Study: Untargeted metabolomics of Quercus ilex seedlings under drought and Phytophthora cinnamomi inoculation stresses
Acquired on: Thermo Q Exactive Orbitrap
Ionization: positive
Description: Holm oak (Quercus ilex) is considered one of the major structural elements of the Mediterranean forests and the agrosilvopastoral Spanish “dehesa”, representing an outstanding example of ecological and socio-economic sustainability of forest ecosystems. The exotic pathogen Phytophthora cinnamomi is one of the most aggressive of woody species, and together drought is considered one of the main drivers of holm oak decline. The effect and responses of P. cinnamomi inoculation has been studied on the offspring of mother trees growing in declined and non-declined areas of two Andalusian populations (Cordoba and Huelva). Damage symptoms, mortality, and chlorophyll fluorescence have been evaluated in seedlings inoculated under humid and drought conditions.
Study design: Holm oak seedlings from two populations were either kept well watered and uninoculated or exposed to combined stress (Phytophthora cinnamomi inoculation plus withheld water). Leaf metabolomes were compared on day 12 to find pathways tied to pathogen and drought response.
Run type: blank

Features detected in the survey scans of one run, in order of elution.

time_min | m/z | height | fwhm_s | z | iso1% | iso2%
7.94 | 109.065 | 2.3e5 | 3 | - | - | -
7.94 | 250.177 | 2.1e6 | 3 | 1 | 11 | -
7.94 | 165.127 | 1.5e6 | 3 | 1 | 15 | -
7.94 | 187.109 | 4.6e5 | 3 | - | - | -
7.95 | 266.151 | 3.5e5 | 3 | - | - | -
7.95 | 247.130 | 2.6e5 | 3 | - | - | -
7.95 | 207.135 | 2.6e5 | 4 | - | - | -
7.96 | 74.060 | 1.2e6 | 325 | - | - | -
7.97 | 211.169 | 2.3e5 | 11 | - | - | -
7.97 | 116.990 | 4.0e5 | 6 | - | - | -
7.98 | 109.064 | 2.3e5 | 2 | - | - | -
8.00 | 241.141 | 1.2e6 | 3 | - | - | -
8.01 | 153.054 | 2.7e5 | 5 | - | - | -
8.03 | 109.064 | 2.3e5 | 3 | - | - | -
8.04 | 234.170 | 3.6e5 | 3 | - | - | -
8.05 | 217.143 | 1.5e6 | 3 | 1 | 13 | -
8.05 | 153.054 | 2.2e5 | 1 | - | - | -
8.06 | 159.016 | 5.1e5 | 3 | - | - | -
8.07 | 109.064 | 2.4e5 | 2 | - | - | -
8.07 | 183.080 | 6.7e5 | 3 | - | - | -
8.07 | 118.982 | 2.5e5 | 2 | - | - | -
8.07 | 153.054 | 2.2e5 | 2 | - | - | -
8.10 | 153.054 | 3.1e5 | 8 | - | - | -
8.10 | 183.102 | 2.5e5 | 40 | - | - | -
8.12 | 109.064 | 2.3e5 | 4 | - | - | -
8.12 | 159.016 | 5.1e5 | 3 | - | - | -
8.13 | 262.177 | 4.6e5 | 3 | - | - | -
8.13 | 240.195 | 2.1e5 | 2 | - | - | -
8.13 | 167.049 | 4.1e5 | 281 | - | - | -
8.13 | 215.164 | 3.6e5 | 4 | - | - | -
8.13 | 118.981 | 3.2e5 | 26 | - | - | -
8.13 | 118.982 | 2.9e5 | 4 | - | - | -
8.13 | 167.143 | 2.5e5 | 8 | - | - | -
8.14 | 237.146 | 5.7e5 | 5 | - | - | -
8.14 | 397.183 | 5.4e5 | 3 | - | - | -
8.15 | 233.057 | 3.0e5 | 3 | - | - | -
8.17 | 159.016 | 5.4e5 | 5 | - | - | -
8.18 | 253.141 | 3.6e5 | 4 | - | - | -
8.18 | 143.070 | 2.2e5 | 4 | - | - | -
8.19 | 271.187 | 2.7e5 | 4 | - | - | -
8.19 | 193.119 | 1.0e6 | 3 | - | - | -
8.19 | 153.127 | 5.3e5 | 4 | - | - | -
8.20 | 171.138 | 5.5e5 | 5 | - | - | -
8.20 | 139.988 | 4.0e5 | 142 | - | - | -
8.20 | 348.989 | 2.4e5 | 4 | - | - | -
8.20 | 350.987 | 2.4e5 | 4 | - | - | -
8.21 | 139.075 | 2.3e5 | 19 | - | - | -
8.21 | 263.056 | 6.2e5 | 20 | - | - | -
8.21 | 118.982 | 3.4e5 | 3 | - | - | -
8.23 | 223.063 | 3.5e5 | 21 | - | - | -
8.23 | 153.054 | 2.5e5 | 2 | - | - | -
8.24 | 147.120 | 5.5e5 | 45 | - | - | -
8.24 | 159.015 | 4.5e5 | 2 | - | - | -
8.25 | 118.982 | 4.1e5 | 10 | - | - | -
8.25 | 317.136 | 3.9e5 | 4 | - | - | -
8.25 | 109.064 | 2.2e5 | 5 | - | - | -
8.27 | 259.094 | 2.1e6 | 3 | 1 | 14 | -
8.27 | 163.039 | 1.2e6 | 4 | - | - | -
8.27 | 237.112 | 6.9e5 | 3 | - | - | -
8.27 | 174.131 | 3.7e5 | 2 | - | - | -
8.29 | 159.016 | 5.4e5 | 4 | - | - | -
8.30 | 263.125 | 4.9e5 | 3 | - | - | -
8.30 | 181.122 | 3.0e5 | 4 | - | - | -
8.32 | 241.177 | 7.4e5 | 4 | - | - | -
8.32 | 159.016 | 4.7e5 | 2 | - | - | -
8.33 | 250.118 | 2.5e5 | 3 | - | - | -
8.33 | 118.982 | 3.4e5 | 9 | - | - | -
8.33 | 309.167 | 2.4e5 | 4 | - | - | -
8.34 | 311.184 | 2.1e5 | 3 | - | - | -
8.34 | 118.981 | 3.6e5 | 9 | - | - | -
8.35 | 251.161 | 2.6e5 | 27 | - | - | -
8.36 | 201.148 | 4.3e5 | 4 | - | - | -
8.36 | 255.156 | 1.5e6 | 3 | 1 | 15 | -
8.36 | 187.133 | 5.7e5 | 5 | - | - | -
8.36 | 227.200 | 5.6e5 | 4 | - | - | -
8.36 | 269.172 | 5.5e5 | 4 | - | - | -
8.36 | 137.096 | 2.6e5 | 9 | - | - | -
8.36 | 153.054 | 2.5e5 | 12 | - | - | -
8.36 | 331.209 | 2.1e5 | 15 | - | - | -
8.37 | 249.182 | 4.7e5 | 4 | - | - | -
8.37 | 137.132 | 3.9e5 | 6 | - | - | -
8.37 | 201.185 | 3.2e5 | 8 | - | - | -
8.38 | 153.948 | 4.0e5 | 246 | - | - | -
8.39 | 159.016 | 5.0e5 | 3 | - | - | -
8.39 | 262.907 | 2.2e5 | 195 | - | - | -
8.39 | 109.065 | 2.5e5 | 9 | - | - | -
8.40 | 170.096 | 1.5e6 | 5 | 1 | 17 | -
8.40 | 309.203 | 9.3e5 | 5 | 1 | 20 | -
8.42 | 249.146 | 1.2e6 | 3 | 1 | 18 | -
8.42 | 109.064 | 2.4e5 | 3 | - | - | -
8.43 | 244.154 | 3.8e5 | 3 | - | - | -
8.43 | 339.177 | 2.3e5 | 3 | - | - | -
8.44 | 141.091 | 1.3e6 | 3 | - | - | -
8.44 | 253.177 | 5.7e5 | 7 | - | - | -
8.44 | 227.128 | 5.5e5 | 3 | - | - | -
8.44 | 207.135 | 2.9e5 | 4 | - | - | -
8.45 | 331.209 | 2.7e5 | 5 | - | - | -
8.45 | 257.114 | 2.2e5 | 2 | - | - | -
8.46 | 165.055 | 1.0e6 | 3 | - | - | -
8.46 | 203.106 | 7.4e5 | 3 | - | - | -
8.46 | 118.982 | 3.2e5 | 3 | - | - | -
8.46 | 153.054 | 2.4e5 | 9 | - | - | -
8.46 | 139.075 | 2.2e5 | 8 | - | - | -
8.46 | 161.096 | 1.0e6 | 3 | 1 | 16 | -
8.46 | 183.065 | 6.0e5 | 3 | - | - | -
8.46 | 221.117 | 5.2e5 | 3 | - | - | -
8.46 | 339.154 | 4.6e5 | 3 | - | - | -
8.46 | 299.161 | 4.4e5 | 3 | - | - | -
8.46 | 411.168 | 3.9e5 | 2 | - | - | -
8.46 | 294.206 | 2.9e5 | 2 | - | - | -
8.47 | 365.163 | 5.0e5 | 3 | - | - | -
8.47 | 379.142 | 3.0e5 | 2 | - | - | -
8.48 | 225.182 | 3.7e5 | 3 | - | - | -
8.48 | 203.200 | 2.6e5 | 3 | - | - | -
8.49 | 415.252 | 1.1e6 | 4 | 1 | 18 | -
8.49 | 269.172 | 4.0e5 | 5 | - | - | -
8.49 | 215.164 | 2.7e5 | 6 | - | - | -
8.49 | 152.047 | 2.4e5 | 49 | - | - | -
8.51 | 159.016 | 6.5e5 | 8 | - | - | -
8.51 | 153.054 | 2.3e5 | 8 | - | - | -
8.51 | 227.161 | 5.0e5 | 3 | - | - | -
8.51 | 109.065 | 3.6e5 | 4 | - | - | -
8.52 | 183.101 | 2.6e5 | 7 | - | - | -
8.53 | 167.070 | 2.2e6 | 3 | 1 | 9 | -
8.53 | 109.065 | 4.1e5 | 2 | - | - | -
8.53 | 149.060 | 2.5e5 | 3 | - | - | -
8.54 | 531.311 | 4.1e5 | 4 | - | - | -
8.54 | 483.162 | 2.2e5 | 2 | - | - | -
8.57 | 341.157 | 3.2e5 | 4 | - | - | -
8.58 | 118.982 | 3.9e5 | 14 | - | - | -
8.58 | 339.214 | 3.7e5 | 4 | - | - | -
8.58 | 307.188 | 2.8e5 | 5 | - | - | -
8.58 | 371.240 | 2.7e5 | 3 | - | - | -
8.58 | 153.054 | 2.4e5 | 5 | - | - | -
8.58 | 183.101 | 2.3e5 | 4 | - | - | -
8.58 | 275.161 | 3.3e5 | 4 | - | - | -
8.60 | 197.003 | 2.1e5 | 18 | - | - | -
8.61 | 248.185 | 6.2e5 | 3 | - | - | -
8.61 | 269.115 | 2.8e5 | 3 | - | - | -
8.61 | 221.151 | 4.7e5 | 4 | - | - | -
8.61 | 118.982 | 3.4e5 | 15 | - | - | -
8.61 | 291.193 | 2.1e5 | 6 | - | - | -
8.62 | 181.122 | 2.6e5 | 5 | - | - | -
8.62 | 129.127 | 5.2e5 | 3 | - | - | -
8.63 | 183.101 | 2.2e5 | 4 | - | - | -
8.63 | 237.182 | 3.9e5 | 5 | - | - | -
8.64 | 140.068 | 1.9e6 | 221 | - | - | -
8.64 | 159.016 | 5.5e5 | 11 | - | - | -
8.64 | 199.169 | 8.9e5 | 6 | - | - | -
8.64 | 111.117 | 5.7e5 | 5 | - | - | -
8.64 | 267.156 | 5.2e5 | 3 | - | - | -
8.64 | 349.198 | 2.7e5 | 3 | - | - | -
8.65 | 153.052 | 2.3e5 | 32 | - | - | -
8.66 | 531.311 | 5.7e5 | 3 | - | - | -
8.66 | 251.161 | 5.9e5 | 4 | - | - | -
8.66 | 229.180 | 3.2e5 | 4 | - | - | -
8.67 | 237.074 | 2.1e5 | 66 | - | - | -
8.69 | 172.169 | 1.0e6 | 3 | - | - | -
8.69 | 194.151 | 6.0e5 | 3 | - | - | -
8.69 | 153.054 | 2.4e5 | 37 | - | - | -
8.70 | 273.109 | 5.2e5 | 3 | - | - | -
8.71 | 274.274 | 2.4e5 | 2 | - | - | -
8.71 | 287.132 | 2.1e5 | 8 | - | - | -
8.71 | 143.070 | 2.1e5 | 9 | - | - | -
8.73 | 169.086 | 2.4e5 | 11 | - | - | -
8.75 | 183.100 | 2.2e5 | 9 | - | - | -
8.75 | 269.208 | 3.9e5 | 4 | - | - | -
8.76 | 197.153 | 4.0e5 | 5 | - | - | -
8.76 | 315.156 | 2.3e5 | 3 | - | - | -
8.77 | 116.981 | 5.3e5 | 8 | - | - | -
8.78 | 229.143 | 2.2e5 | 6 | - | - | -
8.78 | 251.125 | 6.6e5 | 3 | - | - | -
8.78 | 274.153 | 4.3e5 | 3 | - | - | -
8.79 | 308.207 | 4.1e5 | 35 | - | - | -
8.79 | 441.224 | 3.8e5 | 3 | - | - | -
8.79 | 323.183 | 2.2e5 | 3 | - | - | -
8.79 | 139.075 | 2.2e5 | 12 | - | - | -
8.80 | 207.135 | 1.5e6 | 3 | - | - | -
8.80 | 109.064 | 2.3e5 | 14 | - | - | -
8.80 | 347.182 | 2.2e5 | 1 | - | - | -
8.81 | 185.153 | 5.5e5 | 4 | - | - | -
8.81 | 167.143 | 4.1e5 | 3 | - | - | -
8.82 | 127.074 | 2.6e5 | 51 | - | - | -
8.85 | 296.219 | 3.9e5 | 3 | - | - | -
8.85 | 109.063 | 2.5e5 | 21 | - | - | -
8.86 | 355.245 | 3.1e5 | 3 | - | - | -
8.87 | 293.127 | 2.9e5 | 3 | - | - | -
8.87 | 219.195 | 2.4e5 | 2 | - | - | -
8.88 | 279.193 | 2.5e5 | 9 | - | - | -
8.89 | 118.982 | 3.8e5 | 6 | - | - | -
8.90 | 186.221 | 4.6e5 | 3 | - | - | -
8.90 | 164.980 | 4.6e5 | 32 | - | - | -
8.90 | 213.185 | 3.4e5 | 7 | - | - | -
8.91 | 301.285 | 2.9e5 | 2 | - | - | -
8.92 | 670.373 | 2.5e5 | 3 | 1 | 60 | -
8.93 | 249.182 | 9.0e5 | 3 | - | - | -
8.93 | 331.187 | 5.9e5 | 3 | - | - | -
8.93 | 299.161 | 4.3e5 | 3 | - | - | -
8.93 | 259.130 | 3.2e5 | 3 | - | - | -
8.93 | 209.154 | 2.7e5 | 5 | - | - | -
